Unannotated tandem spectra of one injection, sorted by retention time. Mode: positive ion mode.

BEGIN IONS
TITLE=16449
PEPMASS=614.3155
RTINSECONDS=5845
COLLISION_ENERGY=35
220.9673 126
307.3781 128
415.2357 403
553.3719 133
554.3622 130
555.5230 124
577.5697 137
595.4319 999
596.5898 448
597.5468 430
END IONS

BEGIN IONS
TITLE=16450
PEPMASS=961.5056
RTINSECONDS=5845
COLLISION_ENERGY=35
471.3315 192
527.2596 150
650.6238 182
797.6181 999
809.7689 135
874.5256 126
916.7952 110
925.3115 242
942.6061 599
943.6674 117
END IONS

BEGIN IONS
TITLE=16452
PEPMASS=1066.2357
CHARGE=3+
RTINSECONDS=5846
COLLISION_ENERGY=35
313.2024 228
734.5159 173
737.7021 184
1003.7406 189
1008.3132 185
1012.9637 218
1021.7097 433
1030.8864 185
1047.8594 999
1048.9437 227
END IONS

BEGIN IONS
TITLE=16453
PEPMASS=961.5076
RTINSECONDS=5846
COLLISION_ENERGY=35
471.2089 123
527.1940 153
681.2597 88
697.4944 94
797.5174 999
915.2816 83
916.0215 112
925.3088 116
942.6831 261
943.5286 197
END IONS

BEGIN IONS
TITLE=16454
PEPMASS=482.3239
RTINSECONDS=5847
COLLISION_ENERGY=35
283.1633 32
341.3971 861
408.6540 25
421.1770 71
426.4180 26
436.3617 22
451.2151 92
463.6711 222
464.3072 999
465.3275 105
END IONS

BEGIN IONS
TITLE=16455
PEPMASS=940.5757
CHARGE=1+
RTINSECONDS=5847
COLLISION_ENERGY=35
511.5466 286
613.6187 350
629.2437 267
659.6347 300
777.6966 345
814.6289 303
887.2657 373
904.9388 675
922.6858 311
923.5722 999
END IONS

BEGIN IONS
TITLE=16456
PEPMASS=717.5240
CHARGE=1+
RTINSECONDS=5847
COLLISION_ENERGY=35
421.3435 157
491.4243 186
583.3981 983
591.4606 218
646.5430 185
677.5515 284
688.1373 181
699.6816 999
700.5963 509
701.5322 237
END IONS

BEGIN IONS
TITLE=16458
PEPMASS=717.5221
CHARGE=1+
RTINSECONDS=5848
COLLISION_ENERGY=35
311.9260 250
365.3621 240
467.3913 267
492.5031 548
583.4961 881
584.6114 540
659.5173 276
677.6425 676
699.5942 451
700.6465 999
END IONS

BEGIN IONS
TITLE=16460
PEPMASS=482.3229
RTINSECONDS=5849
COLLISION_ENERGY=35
317.3052 23
341.4212 739
408.4575 21
419.2422 20
421.1930 88
422.2814 24
438.4401 29
451.1527 37
464.2782 999
465.2573 169
END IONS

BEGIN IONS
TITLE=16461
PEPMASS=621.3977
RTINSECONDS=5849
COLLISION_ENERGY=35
449.4301 140
561.4566 834
562.3553 422
563.5245 146
577.4272 209
585.3443 245
589.3603 306
593.4866 212
602.6010 999
603.5322 690
END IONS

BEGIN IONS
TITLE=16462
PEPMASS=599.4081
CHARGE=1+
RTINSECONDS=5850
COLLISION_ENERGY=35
221.0631 229
391.2726 180
415.2781 918
507.4766 430
508.5031 165
515.4608 260
563.5391 122
581.4506 999
582.5649 463
583.3567 205
END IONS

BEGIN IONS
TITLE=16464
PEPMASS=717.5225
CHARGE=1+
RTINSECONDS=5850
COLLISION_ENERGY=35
407.3975 171
491.4887 293
517.4199 220
589.5934 264
591.5958 346
605.6599 217
659.4943 175
673.6050 349
698.3928 185
699.6403 999
END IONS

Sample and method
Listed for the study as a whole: Petroselinum crispum, blank sample
Mass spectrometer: LTQ-FT (Thermo Fisher Scientific)
This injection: cultivar: Paramount; treatment: cultivation shelf grown; tissue: shoot; organism: Petroselinum crispum
Study: LC-MS analysis of parsley
Accession: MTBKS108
